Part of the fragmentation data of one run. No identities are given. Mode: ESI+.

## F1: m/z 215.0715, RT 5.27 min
212.1044	100
139.0290	37
116.0085	26
184.1137	18
119.0857	17
97.9904	16
149.9438	15
153.0705	15

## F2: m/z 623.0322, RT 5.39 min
540.0062	100
623.0321	94
477.9885	39
558.0172	33
393.9695	21
475.9941	21
455.9878	20
415.9721	16
413.9768	14
331.9545	13

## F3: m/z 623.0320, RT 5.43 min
540.0062	100
623.0323	94
477.9899	40
558.0165	35
475.9937	25
393.9713	23
455.9867	17
413.9767	16
415.9739	14
541.0084	12

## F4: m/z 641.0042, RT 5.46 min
602.0281	100
603.0208	33
641.0032	29
268.9426	13
455.9977	11
542.0015	11
623.0220	10
571.9681	10
336.1170	9
475.0435	9

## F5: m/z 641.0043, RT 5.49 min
602.0203	100
518.0057	19
603.0198	14
581.9898	13
637.9638	13
199.0431	12
539.9966	11
538.0248	10
584.4595	10

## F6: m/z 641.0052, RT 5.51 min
602.0210	100
603.0471	11
603.0230	8
541.0156	7
252.9744	7
197.1188	6
341.1594	6
343.1272	6
519.9944	6
171.0877	6

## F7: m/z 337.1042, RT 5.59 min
337.1019	100
331.2075	10
123.1220	8
308.0819	8
230.8861	7
317.9499	7
218.8713	7
214.1179	7
291.1241	6
309.1083	6

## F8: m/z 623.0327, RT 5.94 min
623.0325	100
540.0063	97
477.9897	41
558.0165	33
393.9708	24
475.9944	23
455.9868	21
413.9767	16
415.9733	13
541.0078	11

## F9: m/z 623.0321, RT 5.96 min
540.0065	100
623.0321	88
477.9892	37
558.0172	33
475.9943	23
393.9713	23
455.9863	20
413.9776	14
415.9717	14
541.0098	12

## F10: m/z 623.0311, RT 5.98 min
540.0065	100
623.0334	89
477.9894	44
558.0165	38
475.9936	26
393.9700	24
455.9881	21
415.9717	17
413.9783	16
331.9537	13

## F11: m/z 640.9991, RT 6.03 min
602.0236	100
520.0150	34
499.0370	33
558.3806	27
174.0595	26
621.0233	25
540.0142	24
641.0002	22

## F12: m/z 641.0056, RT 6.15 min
602.0174	100
211.0298	19
449.2306	17
184.0661	17
99.0073	16
367.2417	16
623.0488	16
315.0649	15
158.0892	14
517.1492	14

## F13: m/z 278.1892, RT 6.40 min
149.0251	100
191.0822	16
178.0814	15
117.0678	9
193.0981	8
278.1879	8
108.0460	7
105.0681	7
150.0295	7
234.1416	7

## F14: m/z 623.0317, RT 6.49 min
540.0059	100
623.0320	92
477.9897	38
558.0173	32
393.9704	23
475.9926	23
455.9879	19
413.9763	15
415.9725	14
331.9523	12

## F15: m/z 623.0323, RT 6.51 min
540.0059	100
623.0324	95
477.9901	38
558.0167	32
475.9938	26
393.9699	22
455.9872	20
413.9749	16
415.9717	14
541.0086	11

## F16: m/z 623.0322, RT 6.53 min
540.0061	100
623.0326	87
477.9883	37
558.0172	32
393.9704	25
475.9944	23
455.9867	20
415.9718	14
413.9766	13
541.0087	13

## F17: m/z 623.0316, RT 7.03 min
540.0062	100
623.0327	89
477.9889	38
558.0173	36
393.9708	23
475.9940	22
455.9892	18
415.9736	17
413.9765	14
331.9550	13

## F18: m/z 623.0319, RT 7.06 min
540.0057	100
623.0322	80
477.9889	38
558.0157	33
475.9938	23
393.9702	21
455.9856	20
413.9759	15
541.0098	15
415.9715	14

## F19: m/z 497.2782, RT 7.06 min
497.2756	100
441.2150	41
442.2246	17
443.2130	7
235.0499	6
491.7900	6
184.1342	6
164.9167	6
298.1958	6
184.0662	5

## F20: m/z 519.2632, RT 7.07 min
519.2607	100
307.1099	15
299.0673	5
300.9019	4
425.3004	4
140.0643	4
251.0336	4
270.3300	4
227.0042	4
245.0731	4

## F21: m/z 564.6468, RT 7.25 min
564.6411	100
284.3325	8
562.6549	8
548.3535	7
461.9586	7
219.1632	6
300.2928	6
562.6244	6
247.0138	6
135.0882	6

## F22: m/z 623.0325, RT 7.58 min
540.0069	100
623.0322	93
477.9896	37
558.0156	36
475.9932	25
455.9877	23
393.9702	20
413.9758	15
415.9725	14
541.0104	12

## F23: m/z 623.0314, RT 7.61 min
540.0063	100
623.0311	93
477.9886	38
558.0159	35
393.9693	25
455.9877	24
475.9941	24
413.9769	16
415.9724	13
331.9539	13

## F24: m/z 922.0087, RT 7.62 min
922.0078	100
337.2694	19
146.9843	13
666.6403	10
282.2715	8
219.0983	7
167.9817	7
788.8759	6
158.9068	5
351.0161	5

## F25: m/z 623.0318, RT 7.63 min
540.0060	100
623.0322	85
477.9891	41
558.0159	36
475.9930	25
455.9875	23
393.9700	21
415.9718	16
413.9760	15
541.0089	14

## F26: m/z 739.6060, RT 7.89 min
381.3000	100
382.2940	25
599.4956	19
184.0744	12
385.1858	11
120.9652	10
164.0076	10
461.2207	10
597.5043	10
737.4874	9

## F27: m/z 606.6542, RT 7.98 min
606.6541	100
267.2714	8
341.4000	8
323.3259	6
604.6400	5
220.0732	5
124.0842	5
216.9395	4
353.2747	4
445.7706	4

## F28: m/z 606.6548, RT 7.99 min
606.6576	100
352.3889	12
323.3280	10
604.6384	7
604.6924	5
296.3404	5
109.1003	5
590.6610	5
95.0881	4
193.0864	4

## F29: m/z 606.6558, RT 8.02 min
606.6484	100
267.2733	12
340.3958	9
284.3281	8
159.1153	7
215.0870	7
296.3318	6
191.0300	6
241.1889	6
269.0136	6

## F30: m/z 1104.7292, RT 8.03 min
682.6309	100
680.6575	74
683.6326	67
681.6582	44
282.2800	31
684.6640	25
300.2835	18
283.2841	9
445.0679	8
662.6439	7

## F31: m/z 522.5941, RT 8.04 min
522.5940	100
267.2727	12
520.5880	10
270.3206	9
266.3125	7
106.0707	6
519.3865	6
184.0756	5
239.2262	5
268.3082	5

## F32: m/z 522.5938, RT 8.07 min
522.5935	100
296.3265	11
520.5704	10
118.9723	8
279.1477	7
341.4062	6
113.0633	6
248.1784	6
268.3014	6
163.1053	5

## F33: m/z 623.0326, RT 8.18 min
540.0056	100
623.0320	89
477.9895	40
558.0161	36
393.9702	25
455.9867	24
475.9933	23
413.9767	18
415.9748	16
331.9542	14

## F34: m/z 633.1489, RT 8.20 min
633.1490	100
357.0704	14
224.0670	14
361.0264	8
300.0594	8
299.0603	6
225.0718	6
287.0129	6
223.0666	6
107.0907	5

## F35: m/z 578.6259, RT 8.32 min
578.6234	100
576.6387	20
295.2977	12
239.2330	10
191.1050	8
326.3872	8
377.1176	8
137.0575	7
137.0735	7
264.9926	7

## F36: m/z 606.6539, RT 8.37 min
606.6531	100
184.8928	7
284.3303	6
267.2682	5
604.6691	5
381.3070	4
169.1051	4
340.3966	4
591.6765	4
326.3666	3

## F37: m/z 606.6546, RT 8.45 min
606.6545	100
352.3983	11
267.2693	11
323.3351	9
604.6398	8
296.3296	7
353.3990	4
95.0911	3
590.6468	3
184.0779	3

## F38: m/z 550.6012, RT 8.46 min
267.2687	100
296.3300	64
284.3327	49
300.3243	35
548.6074	30
137.1332	21
270.3177	18
268.2822	17
213.0497	16
111.0835	15

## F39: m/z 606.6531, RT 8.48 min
606.6564	100
323.3372	8
604.6299	8
604.6709	7
267.2669	5
590.6536	5
265.2560	4
226.9466	4
307.1238	4
529.3783	4

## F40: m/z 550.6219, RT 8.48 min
550.6216	100
296.3327	31
267.2671	25
297.3354	9
534.5978	9
284.3308	8
300.3355	7
270.3161	7
548.5977	7
268.2685	6

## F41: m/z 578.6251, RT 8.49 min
578.6257	100
295.3015	20
576.6430	17
270.3150	8
267.2748	8
296.2999	7
562.6179	6
388.0091	6
312.3703	6
253.1315	6

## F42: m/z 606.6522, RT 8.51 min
606.6548	100
267.2667	13
296.3310	8
352.3979	6
604.6738	6
323.3259	6
590.6568	5
284.3423	5
196.9166	3
99.0847	3

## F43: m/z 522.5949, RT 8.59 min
522.5939	100
270.3134	11
520.5850	9
284.3320	8
481.2885	7
271.3180	6
163.0048	3
307.1191	3
239.2289	3
123.1123	3

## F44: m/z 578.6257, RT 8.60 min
326.3798	100
576.6436	82
270.3178	61
267.2675	51
324.3488	34
327.3852	34
296.3303	33
352.3829	32
295.2954	31
312.3745	30

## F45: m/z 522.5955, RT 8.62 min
522.5948	100
520.5828	12
270.3177	8
481.2834	8
296.3414	5
328.3582	5
242.2960	4
352.4120	4
337.2015	4
95.0876	4

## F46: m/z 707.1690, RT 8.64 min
707.1722	100
357.0621	14
356.0698	13
301.0558	11
360.0312	11
223.0640	10
361.0199	10
225.0499	9
355.0737	7
358.0520	7

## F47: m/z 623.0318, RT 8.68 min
540.0056	100
623.0317	99
477.9886	39
558.0178	37
455.9869	24
475.9941	24
393.9695	22
413.9759	19
415.9721	15
541.0085	14

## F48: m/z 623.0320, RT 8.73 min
540.0051	100
623.0330	90
477.9895	43
558.0158	35
393.9709	24
475.9937	21
455.9867	20
413.9761	15
415.9742	12
541.0085	12

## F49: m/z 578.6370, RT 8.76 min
576.6464	100
326.3807	51
184.8855	37
129.0619	32
327.3733	29
185.1067	26
137.1239	25
268.2917	25
270.3130	24
323.3521	24

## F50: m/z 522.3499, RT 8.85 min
520.5756	100
268.2999	52
365.1654	42
270.3140	34
282.3215	33
309.1021	26
242.2891	20
328.3500	18
256.2969	18
253.0360	17

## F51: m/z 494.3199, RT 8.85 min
365.1664	100
309.1039	83
253.0428	36
421.2302	21
300.3218	18
366.1702	15
271.0538	13
310.1141	11
327.1173	9
492.5525	8

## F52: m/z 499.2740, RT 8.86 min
499.2745	100
389.2335	6
301.3250	6
107.9661	4
496.5793	4
317.1390	4
300.3332	4
197.0803	4
387.2227	4
296.3302	4

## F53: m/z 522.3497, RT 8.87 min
520.5865	100
271.3154	53
270.3195	50
520.3558	34
520.5206	34
267.2701	33
268.2978	31
338.3758	30
186.9979	29
328.3596	28

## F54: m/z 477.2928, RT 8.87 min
253.0441	100
309.1054	41
365.1638	20
271.0589	17
177.0129	15
254.0409	11
267.1639	7
147.1187	6
310.1068	6
252.0526	5

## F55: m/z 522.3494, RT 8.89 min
270.3096	100
520.5716	51
284.3342	36
356.3623	35
340.3937	33
328.3646	32
184.8905	30
97.1040	28
268.2992	28
229.9985	27

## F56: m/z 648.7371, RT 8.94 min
648.7352	100
646.7197	12
341.3972	8
174.1305	7
121.1029	6
587.4534	6
297.0871	6
159.1148	6
342.7856	6
592.6802	6

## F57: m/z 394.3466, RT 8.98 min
394.3445	100
134.0983	13
323.2632	5
322.2508	3
251.1901	2
123.0848	2
253.1538	2
170.0569	2
159.1281	2
290.1384	2

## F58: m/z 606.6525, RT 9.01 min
606.6539	100
323.3217	11
296.3313	11
352.3908	10
267.2705	8
284.3336	7
604.6492	4
354.3716	4
591.6528	4
590.6473	4

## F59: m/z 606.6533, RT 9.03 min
606.6557	100
340.3932	10
267.2730	10
352.3939	9
590.6521	7
285.3338	7
604.6743	6
437.1935	6
353.4011	5
604.6240	5

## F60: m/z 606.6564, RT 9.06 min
606.6564	100
323.3287	12
296.3274	12
267.2682	11
604.6747	10
352.3915	6
267.2306	5
284.3299	4
184.8813	4
282.3198	4

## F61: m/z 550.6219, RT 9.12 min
550.6275	100
296.3300	49
267.2705	44
356.3909	20
548.6097	16
534.5982	12
313.1831	10
282.3178	9
283.2829	8
270.3171	8

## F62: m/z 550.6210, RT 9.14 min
550.6280	100
267.2663	61
296.3308	60
356.3882	23
284.3285	14
268.2686	12
270.3167	11
297.3331	11
298.3463	11
548.6028	10

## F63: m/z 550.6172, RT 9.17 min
267.2658	100
356.3860	47
296.3322	46
548.6181	31
534.6016	28
268.2777	21
282.3161	20
339.3805	17
297.3422	15
535.6040	13

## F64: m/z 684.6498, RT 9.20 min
282.2767	100
300.2877	51
666.6417	45
265.2530	36
283.2843	31
252.2710	28
264.2691	26
667.6362	18
648.6384	14
301.2856	14

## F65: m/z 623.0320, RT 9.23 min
623.0325	100
540.0070	98
477.9884	37
558.0175	36
475.9933	22
393.9713	19
455.9864	18
620.7051	13
415.9730	13
413.9773	11

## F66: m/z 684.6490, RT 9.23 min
282.2790	100
300.2876	50
264.2677	43
666.6385	27
283.2796	26
265.2567	17
301.2872	16
252.2669	11
667.6393	10
668.6456	10

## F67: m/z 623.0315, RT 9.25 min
623.0306	100
540.0046	95
477.9889	37
558.0146	31
475.9926	24
393.9688	24
455.9851	22
413.9738	16
620.7032	15
415.9728	15

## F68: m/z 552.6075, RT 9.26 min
550.6252	100
552.6028	72
296.3305	54
356.3866	40
267.2685	27
534.5933	21
268.2733	19
300.3282	17
297.3362	11
282.3158	9

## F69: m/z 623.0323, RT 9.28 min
623.0306	100
540.0043	86
477.9872	33
558.0177	29
393.9709	26
475.9937	18
415.9704	16
455.9877	14
413.9767	14
620.7062	13

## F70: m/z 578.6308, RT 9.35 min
578.6234	100
300.3287	21
326.3788	21
576.6386	19
295.2986	16
324.3595	12
270.3194	11
267.2613	10
268.3075	10
282.3210	9

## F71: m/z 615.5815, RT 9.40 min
615.5807	100
109.1037	12
286.0060	8
105.0714	8
316.9724	8
326.3696	7
383.2072	7
149.1335	7
343.2148	7
181.0818	7

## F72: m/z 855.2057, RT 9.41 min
855.2081	100
355.0689	36
361.0250	25
357.0609	22
356.0644	20
360.0314	18
299.0673	18
223.0624	15
372.1053	14
301.0574	13

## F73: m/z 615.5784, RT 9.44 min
615.5749	100
131.0844	8
99.1183	7
613.5385	7
187.1544	6
189.0455	5
612.6215	5

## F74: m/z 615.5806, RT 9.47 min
615.5809	100
613.5011	8
163.1541	7
183.0966	4
364.3887	4
147.1186	4
448.3234	4
353.2710	3

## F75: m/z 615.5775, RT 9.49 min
615.5769	100
613.5195	5
254.1476	5
393.9794	5
163.1117	4
110.0622	4
232.1955	4
272.2502	4
300.3083	4

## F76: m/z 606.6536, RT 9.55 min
606.6548	100
296.3320	17
310.3082	13
323.3290	10
267.2682	7
604.6689	7
590.6531	6
591.6665	5
352.3940	5
284.3286	4

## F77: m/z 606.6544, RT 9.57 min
606.6572	100
352.3929	10
284.3300	10
267.2637	8
604.6425	8
296.3370	7
590.6604	6
310.3077	6
340.3969	5
324.2823	5

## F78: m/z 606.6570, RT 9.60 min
606.6538	100
267.2693	12
604.6277	8
323.3340	8
340.3845	7
296.3294	6
352.3902	5
324.3618	4
282.3130	4
284.3297	4

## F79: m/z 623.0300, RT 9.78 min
623.0308	100
540.0030	89
558.0160	40
620.7007	36
477.9865	35
475.9950	25
413.9745	18
455.9805	16
331.9530	15
393.9650	15

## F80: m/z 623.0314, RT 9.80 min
623.0298	100
540.0054	99
477.9892	49
620.7054	45
455.9899	27
558.0142	25
475.9897	25
415.9716	21
413.9761	18
393.9691	17

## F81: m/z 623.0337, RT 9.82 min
623.0310	100
540.0053	97
477.9890	43
620.7021	42
558.0167	30
393.9678	24
455.9881	23
475.9990	21
300.3280	20
541.0074	17

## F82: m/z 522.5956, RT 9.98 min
522.5947	100
328.3534	26
520.5853	11
282.3208	10
329.3747	10
268.3001	9
282.2776	8
283.3195	7
356.3813	7
268.2627	6

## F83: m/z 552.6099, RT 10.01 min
550.6274	100
356.3841	52
267.2669	31
296.3285	28
282.3244	13
297.3361	13
300.3239	12
272.2920	11
270.3164	10
534.5809	8

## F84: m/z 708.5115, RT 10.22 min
551.3270	100
495.2642	92
607.3907	86
663.4522	52
552.3270	36
664.4562	31
608.3927	31
496.2689	30
439.2036	16
609.3936	11

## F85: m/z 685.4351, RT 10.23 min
685.4348	100

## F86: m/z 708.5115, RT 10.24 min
551.3280	100
495.2652	97
607.3912	82
663.4565	46
552.3311	36
608.3955	33
496.2666	29
664.4560	25
439.2044	20
553.3358	8

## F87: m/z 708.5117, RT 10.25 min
495.2650	100
551.3282	99
607.3909	69
552.3320	37
663.4547	33
608.3959	30
496.2693	29
439.2019	21
664.4510	12
609.3989	10

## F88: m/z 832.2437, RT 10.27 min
355.0698	100
239.0951	68
299.0600	54
356.0692	44
359.0249	26
357.0686	25
167.0567	22
415.0363	21
300.0606	18
225.0449	18

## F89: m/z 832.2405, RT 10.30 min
299.0612	100
355.0675	95
239.0941	69
359.0272	39
356.0727	37
225.0461	37
415.0361	30
167.0581	29
357.0686	24
300.0619	23

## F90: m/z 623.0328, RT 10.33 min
623.0355	100
540.0071	80
620.7053	71
300.3260	52
477.9875	37
558.0156	31
475.9982	23
455.9901	21
393.9668	18
415.9727	15

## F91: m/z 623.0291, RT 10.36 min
540.0045	100
623.0325	85
620.7056	59
477.9882	39
475.9895	27
558.0254	21
541.0132	17
331.9549	17
413.9809	16
300.3310	15

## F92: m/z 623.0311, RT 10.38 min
540.0060	100
620.7047	86
623.0348	79
477.9911	48
558.0141	37
300.3244	32
393.9710	20
413.9784	14
475.9887	14
415.9689	13

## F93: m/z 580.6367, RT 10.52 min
300.3264	100
578.6512	86
580.6361	41
282.2809	40
299.3021	21
295.3026	21
301.3211	20
283.2820	12
578.5721	9
223.1566	8

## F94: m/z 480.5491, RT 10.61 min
480.5476	100
282.3214	12
284.3237	7
283.3202	7
309.1202	6
310.3283	6
221.1130	5
246.0432	4
343.2292	4
233.0706	4

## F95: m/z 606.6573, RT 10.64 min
606.6573	100
267.2684	13
296.3343	11
604.6719	11
323.3304	9
370.3667	8
284.3043	7
338.3636	6
352.3612	6
340.3971	5

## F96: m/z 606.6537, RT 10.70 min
606.6517	100
296.3298	14
323.3250	13
267.2690	10
604.6618	7
284.2993	6
352.3896	6
300.3189	6
340.3864	6
297.3017	5

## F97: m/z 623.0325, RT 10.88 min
623.0334	100
540.0033	82
620.7071	61
477.9909	31
393.9678	29
455.9903	26
300.3250	25
331.9525	20
475.9896	20
413.9749	18

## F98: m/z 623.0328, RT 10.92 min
623.0315	100
620.7079	97
540.0002	96
300.3254	58
475.9948	38
477.9935	33
558.0193	32
300.2938	23
455.9854	20
456.9908	16

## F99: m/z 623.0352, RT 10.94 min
623.0305	100
540.0085	100
620.7122	92
558.0154	53
300.3262	51
477.9930	38
455.9862	33
475.9929	32
541.0070	25
393.9661	23

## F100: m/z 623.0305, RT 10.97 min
620.7039	100
623.0281	78
540.0068	75
300.3258	62
477.9909	57
558.0057	34
541.0167	27
475.9932	25
415.9796	24
301.3277	23

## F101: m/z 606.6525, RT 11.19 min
606.6554	100
267.2663	12
323.3260	11
356.3852	7
604.6847	6
155.1703	6
300.3354	6
352.3902	5
133.9785	5
246.0956	5

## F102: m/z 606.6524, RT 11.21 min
606.6503	100
296.3289	17
267.2700	15
323.3307	9
352.3555	8
352.3833	8
354.3622	7
604.6230	5
285.2996	5
216.1627	5

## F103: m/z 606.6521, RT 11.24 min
606.6557	100
284.2975	25
296.3332	16
324.3341	13
356.3930	11
267.2669	10
323.3289	9
590.6799	9
352.3623	8
300.3270	7

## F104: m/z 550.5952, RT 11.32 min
550.5892	100
267.2705	27
296.3299	21
340.3937	20
300.3270	20
356.3847	17
338.3765	15
548.6068	13
297.3224	12
272.2974	11

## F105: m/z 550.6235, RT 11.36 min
550.6177	100
296.3266	12
300.3299	11
284.3249	11
296.2977	10
268.2831	8
267.2648	8
354.3739	8
297.3062	6
356.3917	6

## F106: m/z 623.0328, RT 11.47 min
623.0340	100
620.7097	88
540.0054	85
300.3300	46
475.9894	31
477.9890	26
558.0159	25
455.9909	17
393.9706	16
301.3257	15

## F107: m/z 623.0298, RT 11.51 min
620.7084	100
300.3275	98
540.0054	94
623.0331	86
477.9927	56
393.9637	29
558.0192	29
331.9595	20
413.9756	19
541.0097	18

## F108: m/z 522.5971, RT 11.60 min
522.5945	100
270.3116	14
356.3894	13
282.3114	7
284.3394	7
335.2063	7
312.3582	6
328.3610	6
291.1169	6
296.3322	5

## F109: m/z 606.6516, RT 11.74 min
606.6488	100
590.6616	8
95.0940	7
604.6840	6
296.3397	6
323.3242	5
312.3197	5
118.0499	4
291.1295	4
585.4527	4

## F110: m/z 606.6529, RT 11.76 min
606.6564	100
267.2650	14
352.3603	8
296.3300	6
352.4023	6
604.6722	6
604.6428	5
282.3125	5
340.3934	5
323.3337	4

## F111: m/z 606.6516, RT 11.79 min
606.6566	100
323.3231	20
352.3969	13
604.6505	9
267.2660	8
296.3328	6
590.6567	6
603.4033	5
353.3920	5
357.4191	4

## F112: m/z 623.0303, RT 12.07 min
623.0331	100
620.7028	98
540.0083	79
300.3252	60
558.0143	35
475.9955	33
455.9884	32
477.9939	20
413.9776	19
393.9704	15

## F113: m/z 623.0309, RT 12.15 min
540.0082	100
623.0314	86
558.0160	37
477.9888	34
475.9941	22
620.7059	22
455.9895	22
393.9710	20
415.9721	14
331.9534	14

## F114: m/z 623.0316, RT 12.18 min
540.0053	100
623.0307	97
477.9881	41
558.0139	33
393.9727	31
475.9954	20
455.9840	19
415.9732	18
620.7067	13
541.0073	11

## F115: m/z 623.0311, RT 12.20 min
623.0318	100
540.0070	91
477.9873	37
558.0193	24
393.9695	22
455.9841	19
475.9922	18
413.9729	18
541.0052	15
331.9526	13

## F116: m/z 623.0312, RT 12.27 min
623.0342	100
540.0055	96
477.9893	39
558.0164	38
475.9963	24
393.9683	23
455.9859	21
331.9504	15
413.9771	14
541.0071	13

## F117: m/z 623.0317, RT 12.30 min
540.0054	100
623.0312	97
477.9880	47
558.0156	33
475.9907	25
455.9875	20
393.9705	18
415.9715	15
413.9747	15
331.9530	12

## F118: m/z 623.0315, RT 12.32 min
623.0319	100
540.0052	96
477.9890	36
558.0167	29
393.9679	24
455.9857	20
475.9953	20
413.9743	16
415.9729	14
541.0096	14

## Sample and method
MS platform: maXis
Run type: standard
Method: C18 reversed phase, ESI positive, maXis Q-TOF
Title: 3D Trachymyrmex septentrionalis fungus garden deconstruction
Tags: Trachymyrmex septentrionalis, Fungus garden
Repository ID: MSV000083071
